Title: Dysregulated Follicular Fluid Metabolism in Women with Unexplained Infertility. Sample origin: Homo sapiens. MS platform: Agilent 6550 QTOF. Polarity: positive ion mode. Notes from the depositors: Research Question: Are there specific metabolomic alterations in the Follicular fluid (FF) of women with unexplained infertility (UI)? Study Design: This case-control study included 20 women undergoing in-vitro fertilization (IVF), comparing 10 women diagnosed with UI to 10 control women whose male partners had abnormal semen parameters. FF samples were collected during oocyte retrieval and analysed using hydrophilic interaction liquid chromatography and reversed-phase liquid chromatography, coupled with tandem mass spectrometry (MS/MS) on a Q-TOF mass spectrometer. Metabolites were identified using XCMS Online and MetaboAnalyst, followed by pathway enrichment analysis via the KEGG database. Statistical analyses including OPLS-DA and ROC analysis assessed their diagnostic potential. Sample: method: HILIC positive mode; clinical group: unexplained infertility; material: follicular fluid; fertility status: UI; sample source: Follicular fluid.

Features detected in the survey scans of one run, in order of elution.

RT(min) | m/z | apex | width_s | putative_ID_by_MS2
1.17 | 223.152 | 2.6e4 | 12 |
1.17 | 346.219 | 2.5e4 | 12 |
1.17 | 218.209 | 2.3e4 | 26 |
1.17 | 476.302 | 2.1e4 | 14 |
1.17 | 216.067 | 2.0e4 | 12 |
1.17 | 388.251 | 1.9e4 | 15 |
1.17 | 520.329 | 1.9e4 | 14 |
1.17 | 110.059 | 1.8e4 | 12 |
1.17 | 238.049 | 1.5e4 | 15 |
1.17 | 461.265 | 1.4e4 | 11 |
1.17 | 608.382 | 1.3e4 | 14 |
1.17 | 147.100 | 1.3e4 | 12 |
1.17 | 122.059 | 1.2e4 | 8 |
1.17 | 349.180 | 1.2e4 | 17 |
1.17 | 319.166 | 1.1e4 | 12 |
1.17 | 475.280 | 1.1e4 | 11 |
1.17 | 184.122 | 9.7e3 | 20 |
1.17 | 215.123 | 9.5e3 | 15 |
1.17 | 393.208 | 8.9e3 | 12 |
1.22 | 231.119 | 5.3e5 | 15 |
1.22 | 400.075 | 2.0e5 | 23 |
1.22 | 275.144 | 7.4e4 | 15 |
1.22 | 209.137 | 3.4e4 | 15 |
1.22 | 760.577 | 3.3e4 | 17 |
1.22 | 133.084 | 2.7e4 | 20 |
1.22 | 305.154 | 2.4e4 | 15 |
1.22 | 247.092 | 1.8e4 | 15 |
1.22 | 201.107 | 1.8e4 | 18 |
1.22 | 253.162 | 1.6e4 | 15 |
1.22 | 363.200 | 1.5e4 | 12 |
1.22 | 143.153 | 1.4e4 | 24 |
1.22 | 344.225 | 1.4e4 | 18 |
1.22 | 279.135 | 1.3e4 | 54 |
1.22 | 283.173 | 1.2e4 | 24 |
1.22 | 320.161 | 1.1e4 | 12 |
1.22 | 181.024 | 1.1e4 | 12 |
1.22 | 157.143 | 1.1e4 | 12 |
1.22 | 290.266 | 1.0e4 | 38 |
1.22 | 350.172 | 9.2e3 | 51 |
1.22 | 176.126 | 8.9e3 | 22 |
1.22 | 391.197 | 8.8e3 | 9 |
1.27 | 187.092 | 5.8e4 | 16 |
1.27 | 261.128 | 5.1e4 | 22 |
1.27 | 185.127 | 2.8e4 | 16 |
1.27 | 163.121 | 2.8e4 | 18 |
1.27 | 100.075 | 2.7e4 | 16 |
1.27 | 239.146 | 2.0e4 | 22 |
1.27 | 126.091 | 1.6e4 | 16 |
1.27 | 227.173 | 1.5e4 | 23 |
1.27 | 228.061 | 9.2e3 | 17 |
1.33 | 217.103 | 2.7e5 | 20 |
1.33 | 195.121 | 3.9e4 | 20 |
1.33 | 207.109 | 2.4e4 | 20 |
1.33 | 233.077 | 9.3e3 | 17 |
1.38 | 173.077 | 1.3e5 | 17 |
1.38 | 248.220 | 2.1e4 | 26 |
1.38 | 123.054 | 2.0e4 | 17 |
1.50 | 246.204 | 1.4e5 | 26 |
1.50 | 293.241 | 1.2e5 | 34 |
1.50 | 249.074 | 3.8e4 | 54 |
1.50 | 160.132 | 2.1e4 | 34 |
1.50 | 159.111 | 1.5e4 | 23 |
1.50 | 131.116 | 9.0e3 | 23 |
1.56 | 208.153 | 1.0e5 | 26 |
1.56 | 153.065 | 3.8e4 | 17 |
1.56 | 340.256 | 1.5e4 | 29 |
1.56 | 172.038 | 1.5e4 | 20 |
1.56 | 441.328 | 1.3e4 | 26 |
1.56 | 362.238 | 1.2e4 | 29 |
1.62 | 202.179 | 3.6e6 | 25 |
1.62 | 102.090 | 7.0e4 | 25 |
1.62 | 287.071 | 1.2e4 | 31 |
1.84 | 235.059 | 1.8e5 | 114 |
1.84 | 171.148 | 1.1e5 | 27 |
1.84 | 354.069 | 2.7e4 | 27 |
1.84 | 118.086 | 1.7e4 | 54 |
1.84 | 201.158 | 8.9e3 | 24 |
1.90 | 134.070 | 1.3e4 | 62 |
1.90 | 475.321 | 9.6e3 | 22 |
1.95 | 158.062 | 1.1e5 | 29 |
1.95 | 175.088 | 7.3e4 | 29 |
2.28 | 104.106 | 6.9e6 | 41 |
2.37 | 158.152 | 1.1e5 | 41 |
2.44 | 232.983 | 1.5e4 | 21 |
2.48 | 218.968 | 1.7e4 | 20 |
2.51 | 130.107 | 1.6e4 | 35 |
2.63 | 159.111 | 1.3e4 | 25 |
2.67 | 236.061 | 1.8e4 | 117 |
2.82 | 150.111 | 4.6e4 | 20 |
2.82 | 243.082 | 9.0e3 | 22 |
2.85 | 151.060 | 1.1e4 | 17 |
3.05 | 348.117 | 1.2e4 | 45 |
3.12 | 152.020 | 1.7e4 | 39 |
3.17 | 136.047 | 1.7e5 | 35 |
3.17 | 249.105 | 4.3e4 | 28 |
3.17 | 776.506 | 1.0e4 | 67 |
3.25 | 114.065 | 4.0e6 | 35 |
3.25 | 227.123 | 8.7e4 | 31 | C8H15N6O2+
3.29 | 430.910 | 1.1e4 | 33 |
3.35 | 416.224 | 2.4e4 | 26 |
3.35 | 158.962 | 1.3e4 | 36 |
3.35 | 663.448 | 1.2e4 | 102 |
3.77 | 268.103 | 2.3e4 | 25 |
3.96 | 128.069 | 3.1e4 | 42 |
3.96 | 186.111 | 2.7e4 | 37 |
3.96 | 137.069 | 1.3e4 | 75 |
3.96 | 100.075 | 1.1e4 | 50 |
4.01 | 351.211 | 1.3e4 | 25 |
4.01 | 159.026 | 9.8e3 | 30 |
4.08 | 137.044 | 7.8e4 | 33 |
4.08 | 112.075 | 1.2e4 | 52 |
4.17 | 102.127 | 1.4e5 | 152 |
4.17 | 585.370 | 3.2e4 | 22 |
4.17 | 370.292 | 1.4e4 | 25 |
4.17 | 160.132 | 1.1e4 | 38 |
4.17 | 294.949 | 9.0e3 | 54 |
4.23 | 112.049 | 2.0e4 | 29 |
4.23 | 300.153 | 1.2e4 | 34 |
4.23 | 155.052 | 9.9e3 | 26 |
4.23 | 272.967 | 9.4e3 | 33 |
4.23 | 368.276 | 8.8e3 | 26 |
4.31 | 118.085 | 3.5e4 | 75 | C5H12NO2+
4.31 | 344.276 | 1.7e4 | 26 |
4.31 | 342.261 | 1.5e4 | 20 |
4.31 | 250.985 | 1.1e4 | 46 |
4.31 | 537.531 | 1.1e4 | 99 |
4.31 | 170.124 | 9.2e3 | 103 |
4.31 | 255.100 | 8.8e3 | 81 |
4.37 | 126.101 | 1.2e4 | 106 |
4.45 | 316.245 | 8.0e4 | 25 |
4.45 | 166.071 | 4.8e4 | 22 |
4.45 | 134.070 | 2.7e4 | 45 |
4.45 | 263.103 | 1.1e4 | 67 |
4.45 | 125.070 | 1.0e4 | 57 |
4.50 | 609.276 | 7.9e4 | 42 | C33H41N2O9+
4.50 | 314.230 | 6.6e4 | 25 |
4.50 | 423.166 | 1.7e4 | 25 |
4.50 | 121.064 | 1.6e4 | 20 |
4.50 | 143.152 | 1.2e4 | 74 |
4.50 | 297.145 | 1.2e4 | 48 |
4.50 | 300.214 | 1.1e4 | 29 |
4.50 | 112.111 | 9.3e3 | 45 |
4.59 | 249.074 | 7.0e4 | 42 |
4.59 | 418.065 | 7.0e4 | 19 |
4.59 | 175.142 | 2.4e4 | 27 |
4.59 | 374.075 | 2.1e4 | 19 |
4.59 | 175.032 | 1.2e4 | 13 |
4.59 | 262.069 | 1.0e4 | 70 |
4.59 | 252.160 | 9.3e3 | 81 |
4.59 | 212.093 | 9.1e3 | 38 |
4.64 | 396.083 | 1.2e5 | 19 |
4.64 | 288.214 | 6.3e4 | 27 |
4.64 | 440.046 | 3.4e4 | 16 |
4.64 | 310.198 | 2.1e4 | 31 |
4.64 | 364.056 | 1.3e4 | 19 |
4.64 | 194.115 | 1.2e4 | 33 |
4.64 | 382.412 | 1.1e4 | 40 |
4.64 | 566.320 | 1.0e4 | 26 |
4.71 | 518.318 | 1.0e5 | 34 |
4.71 | 546.349 | 4.0e4 | 30 |
4.71 | 542.318 | 2.4e4 | 30 |
4.71 | 456.020 | 1.9e4 | 14 |
4.71 | 426.272 | 1.5e4 | 74 |
4.71 | 320.160 | 1.4e4 | 49 |
4.71 | 157.143 | 1.4e4 | 26 |
4.71 | 483.293 | 1.3e4 | 81 |
4.71 | 391.196 | 1.0e4 | 23 |
4.71 | 701.553 | 9.4e3 | 14 |
4.76 | 269.124 | 1.2e5 | 15 |
4.76 | 121.038 | 4.8e4 | 18 |
4.76 | 286.199 | 3.8e4 | 30 |
4.76 | 703.569 | 3.3e4 | 18 |
4.76 | 210.051 | 1.9e4 | 15 |
4.76 | 505.273 | 1.9e4 | 69 |
4.76 | 480.340 | 1.7e4 | 18 |
4.76 | 434.038 | 1.6e4 | 21 |
4.76 | 184.071 | 1.2e4 | 26 |
4.76 | 448.253 | 1.2e4 | 25 |
4.76 | 230.184 | 1.1e4 | 30 |
4.76 | 390.049 | 9.3e3 | 21 |
4.83 | 544.335 | 8.5e4 | 30 |
4.83 | 568.337 | 2.3e4 | 30 |
4.89 | 285.098 | 1.2e6 | 18 |
4.89 | 188.069 | 8.7e5 | 18 |
4.89 | 247.143 | 6.8e5 | 18 | C14H19N2O2+
4.89 | 524.368 | 2.7e5 | 25 | C26H55NO7P+
4.89 | 118.064 | 1.5e5 | 18 |
4.89 | 522.351 | 1.5e5 | 29 | C26H53NO7P+
4.89 | 144.079 | 1.3e5 | 18 |
4.89 | 146.059 | 9.3e4 | 18 |
4.89 | 226.024 | 8.3e4 | 18 |
4.89 | 582.291 | 4.3e4 | 15 |
4.89 | 306.190 | 3.6e4 | 15 |
4.89 | 170.058 | 3.6e4 | 18 |
4.89 | 117.056 | 2.8e4 | 18 |
4.89 | 143.071 | 2.5e4 | 18 |
4.89 | 531.233 | 2.4e4 | 18 |
4.89 | 115.053 | 2.1e4 | 18 |
4.89 | 142.063 | 1.4e4 | 18 |
4.89 | 606.295 | 1.2e4 | 22 |
